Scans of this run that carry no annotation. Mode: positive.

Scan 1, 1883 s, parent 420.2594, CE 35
| m/z | rel. int. |
|---|---|
| 403.223 | 11 |
| 402.054 | 10 |
| 379.230 | 4 |
| 375.020 | 19 |
| 374.119 | 3 |
| 357.114 | 100 |
| 339.009 | 25 |
| 323.278 | 3 |
| 316.823 | 4 |
| 306.200 | 3 |
| 298.960 | 4 |
| 257.033 | 4 |

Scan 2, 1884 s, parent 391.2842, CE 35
| m/z | rel. int. |
|---|---|
| 374.305 | 7 |
| 373.203 | 9 |
| 372.100 | 10 |
| 355.439 | 4 |
| 347.128 | 8 |
| 345.249 | 10 |
| 328.139 | 4 |
| 327.026 | 29 |
| 310.235 | 3 |
| 309.045 | 6 |
| 298.908 | 5 |
| 298.103 | 9 |
| 297.185 | 7 |
| 280.067 | 5 |
| 278.922 | 40 |
| 166.999 | 23 |
| 149.072 | 100 |
| 123.149 | 4 |

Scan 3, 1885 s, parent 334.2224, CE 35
| m/z | rel. int. |
|---|---|
| 325.085 | 15 |
| 316.170 | 59 |
| 313.965 | 11 |
| 306.137 | 14 |
| 292.924 | 13 |
| 288.858 | 80 |
| 271.172 | 67 |
| 270.156 | 10 |
| 259.949 | 10 |
| 253.136 | 21 |
| 213.094 | 10 |
| 179.191 | 12 |
| 171.162 | 21 |
| 157.119 | 14 |
| 123.157 | 21 |
| 113.017 | 100 |
| 101.058 | 21 |
| 97.008 | 21 |

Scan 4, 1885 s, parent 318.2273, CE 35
| m/z | rel. int. |
|---|---|
| 306.764 | 4 |
| 301.115 | 15 |
| 300.115 | 18 |
| 294.805 | 5 |
| 283.187 | 7 |
| 276.982 | 17 |
| 272.908 | 100 |
| 255.042 | 50 |
| 254.271 | 5 |
| 239.013 | 3 |
| 237.235 | 17 |
| 225.188 | 3 |
| 218.913 | 5 |
| 214.975 | 25 |
| 213.042 | 4 |
| 179.212 | 3 |
| 151.045 | 9 |
| 97.082 | 8 |

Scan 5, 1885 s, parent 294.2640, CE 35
| m/z | rel. int. |
|---|---|
| 276.233 | 6 |
| 249.069 | 100 |
| 230.750 | 10 |

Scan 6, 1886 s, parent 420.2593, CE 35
| m/z | rel. int. |
|---|---|
| 402.125 | 12 |
| 378.984 | 8 |
| 375.048 | 13 |
| 357.147 | 100 |
| 356.022 | 7 |
| 341.156 | 6 |
| 338.937 | 8 |
| 323.276 | 5 |
| 195.224 | 5 |

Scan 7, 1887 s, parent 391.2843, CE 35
| m/z | rel. int. |
|---|---|
| 374.318 | 6 |
| 373.166 | 10 |
| 372.149 | 8 |
| 355.200 | 4 |
| 346.993 | 7 |
| 346.181 | 4 |
| 345.069 | 14 |
| 329.196 | 5 |
| 327.971 | 5 |
| 327.017 | 17 |
| 309.122 | 7 |
| 298.963 | 5 |
| 298.021 | 7 |
| 296.870 | 5 |
| 279.151 | 26 |
| 167.010 | 20 |
| 150.022 | 5 |
| 149.057 | 100 |

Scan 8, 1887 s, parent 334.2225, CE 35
| m/z | rel. int. |
|---|---|
| 316.972 | 27 |
| 316.220 | 72 |
| 302.297 | 14 |
| 298.195 | 16 |
| 293.022 | 13 |
| 289.326 | 13 |
| 271.135 | 100 |
| 270.224 | 34 |
| 253.137 | 28 |
| 229.041 | 25 |
| 212.827 | 11 |
| 195.130 | 14 |
| 187.059 | 11 |
| 153.158 | 18 |
| 139.097 | 11 |
| 113.128 | 98 |
| 111.086 | 35 |
| 97.082 | 11 |

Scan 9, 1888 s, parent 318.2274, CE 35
| m/z | rel. int. |
|---|---|
| 301.062 | 19 |
| 300.017 | 58 |
| 297.248 | 8 |
| 283.075 | 5 |
| 276.825 | 25 |
| 273.044 | 93 |
| 272.253 | 32 |
| 260.241 | 7 |
| 258.130 | 7 |
| 254.953 | 100 |
| 239.199 | 7 |
| 236.874 | 14 |
| 218.855 | 6 |
| 214.864 | 27 |
| 159.046 | 9 |
| 155.048 | 16 |
| 140.927 | 6 |
| 97.049 | 6 |

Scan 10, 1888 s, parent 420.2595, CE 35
| m/z | rel. int. |
|---|---|
| 384.938 | 5 |
| 375.043 | 13 |
| 357.769 | 3 |
| 357.121 | 100 |
| 339.176 | 14 |
| 311.163 | 4 |
| 299.122 | 6 |
| 169.155 | 4 |

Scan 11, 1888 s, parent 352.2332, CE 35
| m/z | rel. int. |
|---|---|
| 335.113 | 10 |
| 334.209 | 57 |
| 322.240 | 6 |
| 316.085 | 8 |
| 311.343 | 19 |
| 308.257 | 5 |
| 306.677 | 33 |
| 293.215 | 6 |
| 288.835 | 100 |
| 287.745 | 7 |
| 254.819 | 14 |
| 197.212 | 11 |
| 171.193 | 6 |
| 139.108 | 6 |
| 131.175 | 9 |
| 123.000 | 6 |
| 113.054 | 11 |
| 111.135 | 18 |

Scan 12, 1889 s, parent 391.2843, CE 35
| m/z | rel. int. |
|---|---|
| 374.175 | 5 |
| 373.064 | 8 |
| 372.287 | 10 |
| 346.227 | 6 |
| 344.999 | 16 |
| 344.053 | 4 |
| 329.112 | 4 |
| 328.259 | 5 |
| 327.131 | 16 |
| 308.986 | 7 |
| 299.082 | 6 |
| 297.990 | 13 |
| 297.023 | 5 |
| 285.049 | 3 |
| 278.924 | 34 |
| 167.032 | 24 |
| 150.128 | 5 |
| 149.021 | 100 |

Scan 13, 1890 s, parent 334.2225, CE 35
| m/z | rel. int. |
|---|---|
| 317.184 | 23 |
| 316.198 | 85 |
| 299.088 | 17 |
| 292.965 | 22 |
| 289.078 | 70 |
| 274.233 | 27 |
| 270.847 | 92 |
| 260.172 | 12 |
| 227.164 | 11 |
| 214.931 | 12 |
| 212.995 | 12 |
| 187.100 | 12 |
| 171.046 | 12 |
| 139.096 | 12 |
| 113.139 | 100 |
| 111.023 | 13 |
| 101.107 | 26 |
| 97.077 | 22 |

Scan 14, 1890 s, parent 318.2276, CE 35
| m/z | rel. int. |
|---|---|
| 308.841 | 4 |
| 301.803 | 5 |
| 300.681 | 28 |
| 299.916 | 26 |
| 276.950 | 15 |
| 275.166 | 6 |
| 272.977 | 100 |
| 272.251 | 25 |
| 255.101 | 68 |
| 237.072 | 11 |
| 214.962 | 27 |
| 168.810 | 4 |
| 166.896 | 5 |
| 159.086 | 11 |
| 140.966 | 7 |
| 137.164 | 16 |
| 123.146 | 10 |
| 101.119 | 4 |

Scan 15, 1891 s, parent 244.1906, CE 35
| m/z | rel. int. |
|---|---|
| 226.207 | 100 |

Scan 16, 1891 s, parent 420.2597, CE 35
| m/z | rel. int. |
|---|---|
| 403.209 | 6 |
| 402.271 | 14 |
| 384.999 | 5 |
| 375.104 | 26 |
| 374.414 | 6 |
| 357.229 | 100 |
| 351.127 | 3 |
| 341.146 | 3 |
| 338.793 | 16 |
| 321.267 | 4 |
| 311.317 | 3 |
| 299.205 | 8 |
| 292.256 | 3 |
| 185.050 | 6 |
| 141.168 | 5 |
| 138.922 | 4 |

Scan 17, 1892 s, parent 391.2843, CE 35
| m/z | rel. int. |
|---|---|
| 375.828 | 3 |
| 345.299 | 3 |
| 328.078 | 4 |
| 310.192 | 4 |
| 279.031 | 42 |
| 259.915 | 7 |
| 167.093 | 29 |
| 148.976 | 100 |

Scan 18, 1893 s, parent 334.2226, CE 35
| m/z | rel. int. |
|---|---|
| 317.142 | 16 |
| 316.137 | 46 |
| 298.249 | 39 |
| 293.137 | 8 |
| 291.183 | 5 |
| 288.896 | 68 |
| 270.870 | 100 |
| 253.212 | 8 |
| 236.892 | 5 |
| 229.027 | 7 |
| 219.255 | 7 |
| 169.211 | 10 |
| 157.188 | 5 |
| 153.190 | 10 |
| 143.050 | 7 |
| 123.166 | 8 |
| 113.100 | 40 |
| 96.970 | 11 |

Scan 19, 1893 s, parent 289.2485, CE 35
| m/z | rel. int. |
|---|---|
| 271.204 | 5 |
| 244.229 | 100 |

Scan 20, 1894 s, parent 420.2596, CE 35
| m/z | rel. int. |
|---|---|
| 411.658 | 6 |
| 403.205 | 4 |
| 402.437 | 11 |
| 401.780 | 13 |
| 379.041 | 7 |
| 375.089 | 13 |
| 374.366 | 9 |
| 357.189 | 100 |
| 356.442 | 7 |
| 339.351 | 17 |
| 338.719 | 4 |
| 332.077 | 4 |
| 326.115 | 4 |
| 322.206 | 4 |
| 212.979 | 4 |
| 175.216 | 4 |
| 169.169 | 7 |
| 123.157 | 6 |

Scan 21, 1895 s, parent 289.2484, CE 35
| m/z | rel. int. |
|---|---|
| 244.087 | 100 |

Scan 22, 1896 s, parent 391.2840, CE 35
| m/z | rel. int. |
|---|---|
| 373.122 | 4 |
| 345.275 | 5 |
| 278.968 | 38 |
| 260.758 | 9 |
| 167.042 | 18 |
| 149.040 | 100 |

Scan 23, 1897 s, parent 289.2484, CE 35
| m/z | rel. int. |
|---|---|
| 271.166 | 3 |
| 244.128 | 100 |

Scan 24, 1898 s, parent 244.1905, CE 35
| m/z | rel. int. |
|---|---|
| 227.169 | 100 |

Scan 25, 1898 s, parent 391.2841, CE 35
| m/z | rel. int. |
|---|---|
| 373.175 | 9 |
| 355.143 | 4 |
| 349.902 | 4 |
| 298.924 | 3 |
| 278.971 | 37 |
| 167.056 | 24 |
| 149.112 | 100 |

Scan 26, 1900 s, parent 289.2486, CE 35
| m/z | rel. int. |
|---|---|
| 244.166 | 100 |

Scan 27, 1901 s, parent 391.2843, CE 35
| m/z | rel. int. |
|---|---|
| 372.681 | 4 |
| 346.002 | 11 |
| 328.116 | 6 |
| 278.997 | 31 |
| 260.141 | 11 |
| 166.961 | 20 |
| 149.057 | 100 |

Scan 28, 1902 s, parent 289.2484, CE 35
| m/z | rel. int. |
|---|---|
| 271.251 | 4 |
| 244.274 | 100 |

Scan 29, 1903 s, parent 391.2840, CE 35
| m/z | rel. int. |
|---|---|
| 373.183 | 3 |
| 346.064 | 7 |
| 327.963 | 5 |
| 299.105 | 6 |
| 279.013 | 44 |
| 260.764 | 10 |
| 260.016 | 10 |
| 237.246 | 4 |
| 167.084 | 25 |
| 149.012 | 100 |

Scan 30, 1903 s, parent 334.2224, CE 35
| m/z | rel. int. |
|---|---|
| 316.792 | 31 |
| 315.994 | 32 |
| 298.247 | 51 |
| 293.078 | 15 |
| 289.106 | 39 |
| 271.064 | 47 |
| 270.097 | 19 |
| 219.264 | 100 |
| 215.120 | 6 |
| 186.997 | 8 |
| 177.149 | 5 |
| 150.922 | 8 |
| 137.069 | 6 |
| 135.072 | 7 |
| 123.133 | 19 |
| 113.132 | 47 |
| 111.007 | 12 |
| 96.877 | 7 |

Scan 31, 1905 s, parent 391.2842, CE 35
| m/z | rel. int. |
|---|---|
| 373.315 | 5 |
| 354.990 | 3 |
| 349.798 | 4 |
| 346.081 | 5 |
| 328.019 | 6 |
| 279.039 | 33 |
| 260.803 | 11 |
| 260.128 | 9 |
| 167.043 | 20 |
| 149.035 | 100 |

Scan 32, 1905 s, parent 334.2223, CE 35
| m/z | rel. int. |
|---|---|
| 316.135 | 96 |
| 313.324 | 17 |
| 301.369 | 14 |
| 298.207 | 25 |
| 293.128 | 29 |
| 289.115 | 36 |
| 288.266 | 70 |
| 270.771 | 100 |
| 256.072 | 13 |
| 253.056 | 49 |
| 235.062 | 23 |
| 219.250 | 68 |
| 215.084 | 32 |
| 187.115 | 21 |
| 157.195 | 17 |
| 139.154 | 16 |
| 116.138 | 15 |
| 113.068 | 57 |

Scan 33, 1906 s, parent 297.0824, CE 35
| m/z | rel. int. |
|---|---|
| 281.082 | 100 |
| 279.304 | 10 |

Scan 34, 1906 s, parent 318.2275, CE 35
| m/z | rel. int. |
|---|---|
| 308.763 | 5 |
| 301.179 | 15 |
| 300.364 | 16 |
| 277.071 | 20 |
| 275.265 | 5 |
| 272.886 | 100 |
| 272.036 | 21 |
| 254.908 | 78 |
| 245.033 | 5 |
| 236.893 | 18 |
| 218.900 | 5 |
| 214.971 | 16 |
| 165.031 | 6 |
| 159.115 | 15 |
| 155.022 | 5 |
| 141.057 | 7 |
| 123.147 | 10 |
| 97.056 | 8 |

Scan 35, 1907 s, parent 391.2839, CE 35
| m/z | rel. int. |
|---|---|
| 372.979 | 7 |
| 328.346 | 4 |
| 327.720 | 4 |
| 310.310 | 5 |
| 299.069 | 5 |
| 278.939 | 50 |
| 167.013 | 17 |
| 149.099 | 100 |

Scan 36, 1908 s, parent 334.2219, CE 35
| m/z | rel. int. |
|---|---|
| 325.294 | 16 |
| 318.718 | 18 |
| 317.104 | 50 |
| 316.098 | 100 |
| 294.209 | 12 |
| 292.965 | 24 |
| 289.210 | 96 |
| 271.280 | 49 |
| 267.982 | 16 |
| 257.180 | 11 |
| 253.150 | 42 |
| 244.863 | 10 |
| 243.066 | 13 |
| 237.222 | 30 |
| 171.097 | 11 |
| 140.905 | 18 |
| 138.924 | 14 |
| 123.093 | 18 |

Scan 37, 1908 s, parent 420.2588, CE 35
| m/z | rel. int. |
|---|---|
| 402.204 | 14 |
| 387.967 | 3 |
| 385.354 | 4 |
| 379.262 | 3 |
| 374.999 | 9 |
| 374.142 | 3 |
| 357.198 | 100 |
| 339.190 | 13 |
| 157.144 | 3 |
| 153.199 | 3 |

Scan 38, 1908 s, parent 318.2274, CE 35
| m/z | rel. int. |
|---|---|
| 301.049 | 22 |
| 300.239 | 30 |
| 283.078 | 17 |
| 276.729 | 23 |
| 275.215 | 13 |
| 272.963 | 100 |
| 255.208 | 85 |
| 236.947 | 13 |
| 222.171 | 12 |
| 215.004 | 23 |
| 213.133 | 9 |
| 158.991 | 11 |
| 155.081 | 10 |
| 137.161 | 20 |
| 135.146 | 5 |
| 109.055 | 6 |
| 101.046 | 5 |
| 95.033 | 8 |

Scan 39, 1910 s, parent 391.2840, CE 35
| m/z | rel. int. |
|---|---|
| 350.098 | 3 |
| 345.989 | 6 |
| 298.983 | 5 |
| 278.985 | 34 |
| 260.266 | 9 |
| 166.944 | 23 |
| 149.101 | 100 |

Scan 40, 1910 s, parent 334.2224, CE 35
| m/z | rel. int. |
|---|---|
| 317.048 | 12 |
| 316.120 | 94 |
| 311.356 | 11 |
| 298.351 | 16 |
| 293.188 | 12 |
| 291.200 | 13 |
| 289.191 | 100 |
| 278.235 | 17 |
| 270.963 | 72 |
| 253.206 | 15 |
| 215.049 | 12 |
| 186.901 | 13 |
| 139.123 | 13 |
| 123.025 | 23 |
| 121.109 | 19 |
| 111.061 | 11 |
| 101.028 | 20 |
| 96.995 | 15 |

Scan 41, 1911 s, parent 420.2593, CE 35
| m/z | rel. int. |
|---|---|
| 402.240 | 9 |
| 375.140 | 15 |
| 357.141 | 100 |
| 339.107 | 15 |
| 123.154 | 3 |

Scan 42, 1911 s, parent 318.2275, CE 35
| m/z | rel. int. |
|---|---|
| 301.006 | 17 |
| 300.073 | 28 |
| 282.313 | 6 |
| 276.889 | 22 |
| 273.022 | 100 |
| 272.266 | 23 |
| 255.112 | 64 |
| 243.934 | 7 |
| 239.091 | 13 |
| 237.159 | 25 |
| 214.878 | 38 |
| 201.199 | 6 |
| 195.169 | 10 |
| 179.020 | 8 |
| 155.118 | 6 |
| 137.104 | 14 |
| 123.109 | 16 |
| 109.137 | 8 |

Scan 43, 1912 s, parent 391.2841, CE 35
| m/z | rel. int. |
|---|---|
| 374.136 | 5 |
| 373.074 | 9 |
| 371.943 | 9 |
| 350.972 | 4 |
| 349.942 | 4 |
| 346.812 | 4 |
| 345.725 | 4 |
| 344.761 | 12 |
| 328.998 | 4 |
| 328.229 | 4 |
| 327.055 | 16 |
| 309.141 | 9 |
| 299.018 | 10 |
| 298.016 | 10 |
| 296.939 | 4 |
| 279.169 | 31 |
| 167.085 | 25 |
| 149.029 | 100 |

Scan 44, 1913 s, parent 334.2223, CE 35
| m/z | rel. int. |
|---|---|
| 316.971 | 24 |
| 316.037 | 64 |
| 305.962 | 9 |
| 292.890 | 35 |
| 289.033 | 100 |
| 288.277 | 14 |
| 278.219 | 10 |
| 271.125 | 36 |
| 263.109 | 17 |
| 239.007 | 10 |
| 211.186 | 16 |
| 186.973 | 16 |
| 171.003 | 20 |
| 159.173 | 9 |
| 157.014 | 11 |
| 153.094 | 13 |
| 123.041 | 21 |
| 113.084 | 54 |

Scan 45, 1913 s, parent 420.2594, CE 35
| m/z | rel. int. |
|---|---|
| 406.399 | 4 |
| 403.774 | 5 |
| 402.341 | 14 |
| 374.737 | 15 |
| 357.163 | 100 |
| 339.176 | 37 |
| 320.963 | 4 |
| 289.999 | 4 |
| 281.334 | 5 |
| 245.306 | 7 |
| 184.834 | 3 |
| 171.149 | 4 |
| 155.030 | 5 |
| 123.157 | 5 |

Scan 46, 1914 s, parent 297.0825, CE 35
| m/z | rel. int. |
|---|---|
| 281.062 | 100 |
| 279.230 | 12 |

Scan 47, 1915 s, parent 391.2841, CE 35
| m/z | rel. int. |
|---|---|
| 374.135 | 4 |
| 373.044 | 10 |
| 372.084 | 10 |
| 355.118 | 4 |
| 347.217 | 4 |
| 345.983 | 7 |
| 345.025 | 12 |
| 328.822 | 5 |
| 328.035 | 4 |
| 327.028 | 17 |
| 309.250 | 4 |
| 299.104 | 4 |
| 298.041 | 7 |
| 296.998 | 5 |
| 278.966 | 35 |
| 167.067 | 18 |
| 149.005 | 100 |
| 123.146 | 5 |

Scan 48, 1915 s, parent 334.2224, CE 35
| m/z | rel. int. |
|---|---|
| 316.224 | 6 |
| 292.994 | 4 |
| 288.884 | 7 |
| 270.991 | 5 |
| 219.218 | 100 |
| 116.136 | 19 |

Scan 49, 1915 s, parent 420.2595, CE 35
| m/z | rel. int. |
|---|---|
| 402.303 | 14 |
| 384.821 | 7 |
| 375.125 | 18 |
| 374.255 | 6 |
| 357.238 | 100 |
| 356.386 | 17 |
| 339.040 | 14 |
| 169.167 | 3 |
| 157.042 | 3 |

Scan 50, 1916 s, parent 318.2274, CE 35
| m/z | rel. int. |
|---|---|
| 301.333 | 7 |
| 300.682 | 13 |
| 299.969 | 20 |
| 297.833 | 8 |
| 276.970 | 23 |
| 274.947 | 6 |
| 273.841 | 5 |
| 272.874 | 100 |
| 254.836 | 82 |
| 238.754 | 6 |
| 237.131 | 8 |
| 214.892 | 10 |
| 197.122 | 7 |
| 179.183 | 4 |
| 159.158 | 12 |
| 155.183 | 9 |
| 137.161 | 9 |
| 123.013 | 9 |

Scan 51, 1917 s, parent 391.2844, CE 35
| m/z | rel. int. |
|---|---|
| 374.283 | 5 |
| 373.124 | 9 |
| 372.167 | 8 |
| 346.035 | 7 |
| 344.896 | 12 |
| 326.972 | 17 |
| 308.989 | 4 |
| 299.013 | 10 |
| 298.077 | 9 |
| 297.105 | 4 |
| 278.977 | 39 |
| 260.990 | 9 |
| 260.167 | 18 |
| 169.123 | 6 |
| 167.091 | 21 |
| 150.101 | 5 |
| 149.034 | 100 |
| 123.060 | 5 |

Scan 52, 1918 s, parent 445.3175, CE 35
| m/z | rel. int. |
|---|---|
| 429.138 | 10 |
| 303.278 | 5 |
| 227.254 | 100 |
| 219.267 | 4 |
| 167.182 | 9 |

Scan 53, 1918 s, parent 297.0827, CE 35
| m/z | rel. int. |
|---|---|
| 281.050 | 100 |
| 279.193 | 15 |

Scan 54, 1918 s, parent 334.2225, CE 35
| m/z | rel. int. |
|---|---|
| 316.087 | 8 |
| 292.794 | 6 |
| 289.058 | 21 |
| 271.031 | 21 |
| 221.026 | 3 |
| 219.231 | 100 |
| 212.998 | 3 |
| 153.119 | 3 |
| 113.096 | 10 |
| 111.130 | 6 |

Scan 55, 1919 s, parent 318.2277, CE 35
| m/z | rel. int. |
|---|---|
| 306.251 | 5 |
| 301.059 | 12 |
| 300.070 | 17 |
| 276.921 | 14 |
| 272.814 | 100 |
| 258.176 | 5 |
| 256.811 | 6 |
| 254.921 | 80 |
| 244.186 | 5 |
| 241.297 | 7 |
| 239.049 | 9 |
| 237.207 | 13 |
| 221.984 | 4 |
| 221.167 | 5 |
| 215.021 | 20 |
| 179.220 | 5 |
| 159.065 | 16 |
| 141.098 | 8 |

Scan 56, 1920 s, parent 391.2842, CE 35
| m/z | rel. int. |
|---|---|
| 374.290 | 6 |
| 373.288 | 11 |
| 372.241 | 12 |
| 349.930 | 5 |
| 346.964 | 6 |
| 346.016 | 8 |
| 345.056 | 14 |
| 329.060 | 6 |
| 326.980 | 29 |
| 309.254 | 9 |
| 299.070 | 14 |
| 298.033 | 12 |
| 296.939 | 8 |
| 278.904 | 34 |
| 260.808 | 13 |
| 259.996 | 10 |
| 167.101 | 25 |
| 149.009 | 100 |

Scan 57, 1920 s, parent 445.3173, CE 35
| m/z | rel. int. |
|---|---|
| 429.034 | 19 |
| 427.013 | 12 |
| 403.941 | 4 |
| 399.991 | 4 |
| 382.043 | 5 |
| 341.230 | 4 |
| 303.313 | 7 |
| 227.204 | 100 |
| 167.162 | 5 |

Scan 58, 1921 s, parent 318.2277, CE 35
| m/z | rel. int. |
|---|---|
| 301.034 | 14 |
| 300.130 | 14 |
| 282.232 | 3 |
| 276.928 | 12 |
| 272.998 | 100 |
| 258.318 | 3 |
| 254.934 | 57 |
| 239.102 | 4 |
| 237.122 | 7 |
| 214.812 | 12 |
| 159.159 | 16 |
| 141.178 | 4 |
| 124.986 | 4 |
| 123.087 | 13 |
| 108.953 | 6 |
| 99.036 | 4 |

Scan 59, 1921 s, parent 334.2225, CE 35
| m/z | rel. int. |
|---|---|
| 325.169 | 5 |
| 317.284 | 13 |
| 316.231 | 43 |
| 313.913 | 8 |
| 293.147 | 14 |
| 290.062 | 8 |
| 288.939 | 100 |
| 287.966 | 15 |
| 270.964 | 48 |
| 269.884 | 5 |
| 263.198 | 6 |
| 260.085 | 7 |
| 207.217 | 5 |
| 171.194 | 12 |
| 165.078 | 9 |
| 156.917 | 7 |
| 113.101 | 49 |
| 101.082 | 17 |

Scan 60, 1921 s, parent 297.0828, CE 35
| m/z | rel. int. |
|---|---|
| 281.084 | 100 |
| 279.171 | 10 |

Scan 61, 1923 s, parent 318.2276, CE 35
| m/z | rel. int. |
|---|---|
| 301.256 | 11 |
| 300.081 | 30 |
| 294.944 | 6 |
| 282.803 | 7 |
| 281.917 | 6 |
| 277.007 | 13 |
| 273.110 | 100 |
| 272.254 | 13 |
| 254.961 | 80 |
| 239.140 | 22 |
| 237.128 | 9 |
| 215.162 | 16 |
| 195.103 | 8 |
| 179.164 | 11 |
| 177.158 | 7 |
| 159.078 | 13 |
| 123.115 | 9 |
| 97.033 | 7 |

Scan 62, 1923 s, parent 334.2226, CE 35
| m/z | rel. int. |
|---|---|
| 317.240 | 17 |
| 316.243 | 40 |
| 306.077 | 10 |
| 304.375 | 13 |
| 298.201 | 28 |
| 289.130 | 100 |
| 288.354 | 26 |
| 271.070 | 70 |
| 230.899 | 21 |
| 210.760 | 9 |
| 183.179 | 19 |
| 171.040 | 10 |
| 157.162 | 15 |
| 123.091 | 15 |
| 115.949 | 10 |
| 113.149 | 15 |
| 111.047 | 12 |
| 101.055 | 11 |

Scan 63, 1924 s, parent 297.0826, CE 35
| m/z | rel. int. |
|---|---|
| 281.064 | 100 |
| 279.233 | 14 |

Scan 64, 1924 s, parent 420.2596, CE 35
| m/z | rel. int. |
|---|---|
| 403.143 | 7 |
| 402.260 | 27 |
| 396.830 | 5 |
| 378.939 | 7 |
| 375.261 | 13 |
| 357.272 | 100 |
| 338.944 | 20 |
| 322.956 | 4 |
| 297.288 | 4 |
| 293.135 | 4 |
| 253.307 | 3 |
| 229.108 | 3 |
| 212.974 | 8 |
| 210.793 | 3 |
| 199.188 | 4 |
| 171.049 | 4 |
| 169.035 | 6 |
| 123.138 | 4 |

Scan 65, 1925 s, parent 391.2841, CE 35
| m/z | rel. int. |
|---|---|
| 372.936 | 13 |
| 372.096 | 5 |
| 348.950 | 4 |
| 346.949 | 4 |
| 345.987 | 4 |
| 345.097 | 9 |
| 329.156 | 4 |
| 328.247 | 5 |
| 326.942 | 22 |
| 309.154 | 7 |
| 299.083 | 12 |
| 298.044 | 12 |
| 296.990 | 6 |
| 278.998 | 45 |
| 259.906 | 10 |
| 166.938 | 24 |
| 150.150 | 5 |
| 149.028 | 100 |

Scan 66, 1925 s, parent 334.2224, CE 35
| m/z | rel. int. |
|---|---|
| 317.064 | 17 |
| 316.179 | 31 |
| 314.042 | 11 |
| 292.811 | 14 |
| 288.939 | 100 |
| 287.745 | 44 |
| 274.207 | 12 |
| 271.012 | 51 |
| 270.183 | 15 |
| 252.822 | 16 |
| 241.147 | 15 |
| 228.926 | 11 |
| 219.278 | 100 |
| 213.031 | 17 |
| 141.112 | 14 |
| 112.973 | 34 |
| 111.115 | 11 |
| 101.128 | 13 |

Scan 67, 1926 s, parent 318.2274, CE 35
| m/z | rel. int. |
|---|---|
| 300.976 | 15 |
| 300.162 | 9 |
| 297.757 | 5 |
| 277.055 | 9 |
| 276.346 | 6 |
| 274.973 | 4 |
| 273.049 | 100 |
| 255.003 | 55 |
| 253.973 | 7 |
| 239.075 | 8 |
| 215.051 | 13 |
| 214.170 | 6 |
| 213.186 | 3 |
| 159.178 | 9 |
| 122.954 | 10 |
| 97.088 | 7 |
| 95.043 | 6 |

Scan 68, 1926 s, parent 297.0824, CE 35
| m/z | rel. int. |
|---|---|
| 281.045 | 100 |
| 279.231 | 13 |

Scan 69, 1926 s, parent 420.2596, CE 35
| m/z | rel. int. |
|---|---|
| 403.416 | 7 |
| 402.383 | 12 |
| 397.105 | 4 |
| 393.161 | 3 |
| 384.812 | 3 |
| 383.073 | 5 |
| 378.993 | 4 |
| 374.958 | 13 |
| 357.128 | 100 |
| 339.182 | 11 |
| 138.943 | 6 |

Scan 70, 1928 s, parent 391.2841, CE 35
| m/z | rel. int. |
|---|---|
| 374.073 | 4 |
| 373.137 | 7 |
| 371.792 | 7 |
| 355.129 | 4 |
| 347.091 | 7 |
| 344.951 | 12 |
| 329.141 | 4 |
| 326.952 | 21 |
| 298.947 | 10 |
| 298.001 | 8 |
| 297.179 | 6 |
| 279.132 | 28 |
| 260.707 | 8 |
| 259.960 | 12 |
| 167.022 | 22 |
| 150.014 | 4 |
| 149.055 | 100 |
| 123.155 | 5 |

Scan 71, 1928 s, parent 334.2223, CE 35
| m/z | rel. int. |
|---|---|
| 317.133 | 29 |
| 316.163 | 89 |
| 306.120 | 12 |
| 298.164 | 18 |
| 293.083 | 16 |
| 289.155 | 73 |
| 288.334 | 38 |
| 285.338 | 11 |
| 274.318 | 11 |
| 270.841 | 100 |
| 253.264 | 16 |
| 236.230 | 16 |
| 219.155 | 60 |
| 215.255 | 8 |
| 170.813 | 19 |
| 137.070 | 17 |
| 113.127 | 52 |
| 96.877 | 24 |

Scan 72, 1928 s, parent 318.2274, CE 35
| m/z | rel. int. |
|---|---|
| 301.000 | 15 |
| 299.994 | 22 |
| 283.052 | 7 |
| 277.008 | 8 |
| 272.851 | 100 |
| 258.212 | 5 |
| 255.115 | 51 |
| 237.035 | 16 |
| 230.813 | 5 |
| 214.949 | 38 |
| 213.066 | 5 |
| 198.867 | 7 |
| 159.178 | 11 |
| 153.155 | 5 |
| 137.123 | 7 |
| 123.133 | 9 |
| 97.105 | 8 |
| 95.027 | 8 |

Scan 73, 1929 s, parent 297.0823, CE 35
| m/z | rel. int. |
|---|---|
| 281.174 | 100 |
| 279.072 | 14 |

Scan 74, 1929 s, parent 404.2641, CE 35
| m/z | rel. int. |
|---|---|
| 386.335 | 23 |
| 362.890 | 11 |
| 358.858 | 39 |
| 341.087 | 100 |
| 325.047 | 20 |
| 323.101 | 26 |
| 307.324 | 4 |
| 300.896 | 5 |
| 283.260 | 4 |
| 281.131 | 4 |
| 222.852 | 4 |
| 187.143 | 4 |
| 181.126 | 4 |
| 169.195 | 4 |
| 155.203 | 4 |
| 137.133 | 8 |
| 124.999 | 5 |
| 123.060 | 8 |

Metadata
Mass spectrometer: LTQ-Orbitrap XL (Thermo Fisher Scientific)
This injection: blank injection
Data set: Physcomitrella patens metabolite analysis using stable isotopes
